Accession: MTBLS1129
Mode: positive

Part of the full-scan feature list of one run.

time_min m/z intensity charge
0.07 266.882 2.3e3 -
0.07 219.156 2.5e3 -
0.08 218.977 3.9e3 -
0.09 229.139 2.4e3 -
0.10 145.001 4.3e3 -
0.11 146.975 3.5e3 -
0.11 339.068 2.6e3 -
0.13 282.907 2.2e3 -
0.13 257.979 6.9e3 -
0.13 232.930 6.1e3 -
0.13 279.910 3.8e3 -
0.15 216.086 3.7e3 -
0.16 266.878 2.3e3 -
0.16 263.928 2.3e3 -
0.17 237.077 4.9e3 -
0.18 220.166 5.1e3 -
0.18 218.974 4.5e3 -
0.18 274.965 4.0e3 -
0.18 174.052 2.5e3 -
0.19 257.975 6.6e3 -
0.19 249.918 2.8e3 -
0.21 272.936 5.7e3 -
0.21 184.002 5.3e3 -
0.21 219.156 2.5e3 -
0.22 70.014 3.6e3 -
0.23 271.916 4.0e3 -
0.24 232.927 6.0e3 -
0.24 146.976 3.2e3 -
0.24 231.907 5.3e3 -
0.25 257.979 6.9e3 -
0.25 255.010 3.8e3 -
0.25 229.139 2.4e3 -
0.25 263.928 2.3e3 -
0.25 126.989 4.1e3 -
0.25 339.072 2.8e3 -
0.26 279.092 6.4e3 -
0.26 220.166 4.2e3 -
0.27 357.080 3.7e3 -
0.27 297.117 3.3e3 -
0.28 295.119 4.7e3 -
0.29 146.164 7.3e3 -
0.29 129.137 7.2e3 1
0.29 112.111 6.0e3 -
0.30 219.899 2.4e3 -
0.30 169.045 7.9e3 -
0.30 271.916 6.7e3 -
0.30 274.965 6.2e3 -
0.30 173.000 4.3e3 -
0.30 200.994 3.6e3 -
0.30 323.092 3.5e3 -
0.30 300.077 2.6e3 -
0.30 188.057 2.4e3 -
0.31 257.979 1.4e4 -
0.31 82.012 8.1e3 -
0.31 146.028 6.0e3 -
0.31 223.990 5.5e3 -
0.31 126.996 5.0e3 -
0.31 204.047 3.9e3 1
0.31 256.954 3.4e3 -
0.31 186.038 3.1e3 -
0.31 137.986 3.0e3 -
0.31 216.953 2.8e3 -
0.31 242.999 2.8e3 -
0.31 73.531 2.7e3 -
0.31 125.037 2.6e3 -
0.32 231.067 1.2e4 -
0.32 315.020 7.2e3 -
0.32 299.043 4.9e3 -
0.32 129.101 4.5e3 -
0.32 298.189 2.4e3 -
0.32 404.996 1.4e4 -
0.32 188.175 1.2e4 -
0.32 169.093 8.4e3 -
0.32 443.127 7.2e3 -
0.32 337.010 7.0e3 -
0.32 459.103 5.3e3 -
0.32 171.149 3.6e3 -
0.33 200.042 7.3e3 -
0.33 594.919 7.1e3 -
0.33 440.872 6.6e3 -
0.33 540.973 4.2e3 -
0.33 646.930 2.9e3 -
0.33 396.875 2.8e3 -
0.33 212.843 2.8e3 -
0.33 281.055 2.7e3 -
0.33 630.960 2.2e3 -
0.33 213.074 1.3e4 -
0.33 197.101 7.4e3 -
0.33 178.059 5.5e3 -
0.33 179.088 4.4e3 -
0.33 433.002 4.2e3 1
0.33 580.779 2.3e3 -
0.34 170.092 2.3e3 -
0.34 185.958 8.0e3 -
0.35 169.985 7.5e3 -
0.35 249.046 7.2e3 -
0.35 169.056 4.9e3 -
0.35 162.954 4.3e3 -
0.35 352.057 4.0e3 -
0.35 243.028 3.4e3 -
0.35 501.059 2.9e3 -
0.35 155.041 2.5e3 -
0.35 358.187 1.4e4 -
0.35 124.999 1.3e4 -
0.35 328.056 1.2e4 -
0.35 163.968 1.2e4 -
0.35 304.989 1.2e4 -
0.35 130.524 1.1e4 -
0.35 488.057 1.1e4 -
0.35 139.530 9.8e3 -
0.35 201.546 8.7e3 -
0.35 137.070 7.7e3 -
0.35 189.134 6.6e3 -
0.35 223.005 5.3e3 -
0.35 398.025 5.1e3 -
0.35 306.994 5.1e3 -
0.35 280.095 4.7e3 -
0.35 220.968 4.0e3 -
0.35 103.001 3.8e3 -
0.35 494.037 3.5e3 -
0.35 297.007 3.4e3 -
0.35 164.531 3.1e3 -
0.35 120.517 2.9e3 -
0.35 86.094 2.6e3 -
0.35 312.032 2.3e3 -
0.36 261.948 1.1e4 -
0.36 402.965 8.9e3 -
0.36 102.053 8.8e3 -
0.36 366.074 7.1e3 -
0.36 189.019 5.2e3 -
0.36 497.060 4.1e3 -
0.36 302.972 3.9e3 -
0.36 565.929 3.5e3 -
0.36 435.058 3.0e3 -
0.36 245.968 2.6e3 -
0.36 418.971 2.5e3 -
0.36 276.157 2.3e3 -
0.36 311.023 1.1e4 -
0.36 386.961 9.1e3 -
0.36 409.001 8.4e3 -
0.36 458.011 8.1e3 -
0.36 319.998 6.4e3 -
0.36 489.117 5.6e3 -
0.36 301.016 5.1e3 -
0.36 277.952 3.7e3 -
0.36 381.083 2.8e3 -
0.36 335.008 2.8e3 -
0.36 108.010 2.3e3 -
0.37 414.975 1.1e4 -
0.37 283.985 1.0e4 -
0.37 114.065 8.5e3 -
0.37 332.991 8.0e3 -
0.37 381.961 6.4e3 -
0.37 430.974 4.7e3 -
0.37 730.244 4.2e3 -
0.37 269.969 2.6e3 -
0.37 129.065 1.3e4 -
0.37 287.246 1.3e4 -
0.37 370.076 5.8e3 -
0.37 261.104 5.4e3 -
0.37 365.106 5.1e3 -
0.37 262.107 3.5e3 -
0.37 192.122 3.1e3 -
0.37 436.951 2.8e3 -
0.37 403.939 2.7e3 -
0.38 234.908 8.2e3 -
0.38 120.101 2.8e3 -
0.38 158.130 2.5e3 -
0.38 177.007 7.9e3 -
0.38 244.078 7.3e3 -
0.38 449.080 5.7e3 -
0.38 274.093 5.6e3 -
0.38 465.053 5.1e3 -
0.38 259.958 4.6e3 -
0.38 138.054 4.0e3 -
0.38 369.251 3.0e3 -
0.38 291.907 2.7e3 -
0.38 213.001 2.6e3 -
0.38 370.835 2.5e3 -
0.39 275.933 1.1e4 -
0.39 161.979 1.1e4 1
0.39 298.050 6.3e3 -
0.39 317.191 6.1e3 -
0.39 207.985 5.0e3 -
0.39 251.993 3.8e3 -
0.39 252.916 3.6e3 -
0.39 308.093 3.5e3 -
0.39 200.022 2.7e3 -
0.39 210.933 2.5e3 -
0.39 358.021 2.4e3 -
0.40 218.983 1.4e4 -
0.40 193.931 1.2e4 -
0.40 172.956 7.3e3 -
0.40 179.990 6.9e3 1
0.40 154.941 4.4e3 -
0.40 293.945 3.9e3 -
0.40 233.915 3.7e3 -
0.40 181.951 2.7e3 -
0.40 374.215 2.7e3 1
0.40 174.952 2.5e3 2
0.40 371.060 9.3e3 -
0.40 223.965 7.0e3 -
0.40 263.088 3.5e3 -
0.40 353.092 2.7e3 -
0.41 266.888 5.2e3 -
0.41 211.940 2.4e3 -
0.41 236.995 5.2e3 -
0.41 261.908 3.6e3 -
0.41 241.976 3.3e3 -
0.41 325.926 3.2e3 -
0.41 194.047 2.9e3 -
0.41 223.005 2.7e3 -
0.41 245.917 2.3e3 -
0.41 263.932 2.3e3 -
0.42 188.127 4.0e3 -
0.42 125.069 2.7e3 -
0.43 307.913 4.1e3 -
0.43 169.978 2.5e3 -
0.43 156.041 9.2e3 -
0.43 216.086 3.0e3 -
0.44 185.115 4.5e3 -
0.44 339.068 2.5e3 1
0.44 255.942 6.1e3 -
0.45 236.995 4.5e3 -
0.45 112.977 4.4e3 -
0.45 172.974 4.1e3 -
0.45 255.010 3.6e3 -
0.45 202.014 2.3e3 -
0.45 255.006 3.3e3 -
0.46 302.933 2.7e3 -
0.46 123.040 6.6e3 -
0.46 167.549 3.2e3 -
0.46 327.071 2.7e3 -
0.47 232.010 3.6e3 -
0.47 137.969 2.3e3 -
0.48 277.103 3.2e3 -
0.48 239.966 2.8e3 -
0.49 257.979 4.3e3 -
0.49 205.102 4.9e3 -
0.50 271.916 2.3e3 -
0.51 202.039 6.8e3 -
0.51 279.910 3.1e3 -
0.51 357.080 2.8e3 -
0.51 146.975 2.5e3 -
0.51 273.955 8.8e3 -
0.51 266.073 6.2e3 -
0.51 290.946 5.0e3 -
0.51 325.919 2.8e3 -
0.51 289.930 2.6e3 -
0.51 274.968 2.3e3 -
0.52 159.969 9.9e3 -
0.52 327.066 4.4e3 -
0.52 162.006 3.3e3 -
0.52 261.061 3.0e3 -
0.52 88.022 1.2e4 -
0.52 231.908 9.9e3 -
0.52 101.949 3.8e3 -
0.52 216.952 3.7e3 -
0.52 132.902 3.0e3 -
0.53 158.961 6.5e3 -
0.53 185.023 5.6e3 -
0.53 182.985 4.6e3 -
0.53 186.113 4.2e3 -
0.53 129.979 4.0e3 -
0.53 173.929 2.7e3 -
0.53 146.028 5.8e3 -
0.53 371.116 3.2e3 -
0.54 112.052 6.0e3 -
0.54 192.160 2.5e3 -
0.55 362.009 4.3e3 -
0.55 324.055 3.2e3 -
0.55 353.013 2.5e3 -
0.55 136.024 1.3e4 -
0.55 241.000 1.2e4 -
0.55 167.511 1.0e4 -
0.55 139.018 8.9e3 -
0.55 309.050 8.3e3 -
0.55 393.000 8.1e3 -
0.55 119.018 7.9e3 -
0.55 247.057 7.8e3 -
0.55 183.008 7.4e3 -
0.55 174.003 7.1e3 2
0.55 230.001 7.0e3 2
0.55 339.007 6.9e3 -
0.55 206.034 6.6e3 -
0.55 365.007 5.6e3 -
0.55 316.987 5.6e3 -
0.55 320.977 5.4e3 -
0.55 146.997 4.8e3 -
0.55 267.511 4.3e3 -
0.55 377.024 4.3e3 -
0.55 252.988 4.2e3 -
0.55 260.043 3.9e3 -
0.55 354.933 3.8e3 -
0.55 520.977 3.6e3 -
0.55 203.522 3.6e3 -
0.55 172.044 3.2e3 -
0.55 149.501 3.1e3 -
0.55 171.541 2.5e3 -
0.55 431.975 2.4e3 -
0.55 85.510 2.3e3 -
0.55 271.481 2.3e3 -
0.55 325.490 2.2e3 -
0.56 158.505 1.1e4 -
0.56 265.023 9.6e3 -
0.56 154.991 8.6e3 -
0.56 191.981 7.8e3 -
0.56 154.035 7.6e3 -
0.56 234.028 7.5e3 -
0.56 297.014 5.3e3 -
0.56 137.989 5.1e3 -
0.56 180.543 4.7e3 -
0.56 211.037 4.6e3 -
0.56 173.011 4.6e3 -
0.56 248.065 4.3e3 -
0.56 459.006 4.3e3 -
0.56 267.979 4.0e3 -
0.56 229.049 3.6e3 -
0.56 245.978 3.5e3 -
0.56 408.973 3.1e3 -
0.56 414.979 2.7e3 -
0.56 348.979 2.6e3 -
0.56 424.993 2.6e3 -
0.56 94.515 2.5e3 -
0.56 388.074 2.4e3 -
0.57 279.092 7.1e3 -
0.57 96.961 3.5e3 -
0.57 317.985 3.5e3 -
0.57 250.080 2.7e3 -
0.57 302.004 2.4e3 -
0.58 258.943 1.1e4 -
0.58 261.057 1.0e4 -
0.58 317.977 3.9e3 -
0.58 310.908 2.5e3 -
0.60 295.065 1.1e4 -
0.60 374.025 9.7e3 -
0.60 272.963 8.5e3 -
0.60 108.514 6.7e3 -
0.60 311.032 4.5e3 1
0.60 247.141 3.8e3 -
0.60 120.019 3.7e3 -
0.60 409.001 3.4e3 -
0.60 94.041 2.3e3 -
0.61 117.520 9.1e3 -
0.61 357.036 7.9e3 -
0.61 239.009 5.7e3 -
0.61 350.954 5.1e3 -
0.61 126.526 3.3e3 -
0.61 297.024 2.9e3 -
0.61 367.945 2.4e3 -
0.61 304.950 2.3e3 -
0.61 322.965 2.3e3 -
0.62 241.979 3.4e3 -
0.62 206.137 2.5e3 -
0.62 274.968 2.4e3 -
0.63 325.922 2.7e3 -
0.64 257.975 5.1e3 -
0.65 182.985 4.2e3 -
0.65 274.965 2.5e3 -
0.65 172.956 2.3e3 -
0.65 218.977 4.9e3 -
0.65 272.933 4.1e3 -
0.65 146.976 2.8e3 -
0.66 339.067 2.4e3 -
0.66 112.978 4.7e3 -
0.66 357.080 3.5e3 -
0.66 173.932 2.6e3 -
0.66 266.885 2.5e3 -
0.67 150.077 1.2e4 -
0.67 126.990 4.1e3 -
0.67 220.166 2.3e3 -
0.67 165.047 6.5e3 -
0.69 136.014 1.3e4 -
0.69 232.013 5.9e3 -
0.69 250.025 5.1e3 -
0.69 278.024 4.5e3 -
0.69 125.517 3.6e3 -
0.69 296.031 3.1e3 1
0.69 237.995 2.5e3 -
0.70 348.069 1.4e4 1
0.70 130.050 8.4e3 -
0.70 320.941 4.8e3 -
0.70 216.086 3.5e3 -
0.70 241.153 2.8e3 -
0.72 325.916 2.6e3 -
0.73 171.991 2.3e3 -
0.73 257.979 5.8e3 -
0.74 232.927 5.7e3 -
0.74 271.916 2.8e3 -
0.74 261.898 2.7e3 -
0.74 191.941 2.4e3 -
0.75 248.149 1.1e4 -
0.75 279.910 3.5e3 -
0.75 274.968 2.8e3 -
0.76 272.936 5.1e3 -
0.76 266.882 2.7e3 -
0.77 159.969 1.1e4 -
0.77 257.975 6.0e3 1
0.77 129.980 3.8e3 -
0.77 147.990 2.3e3 -
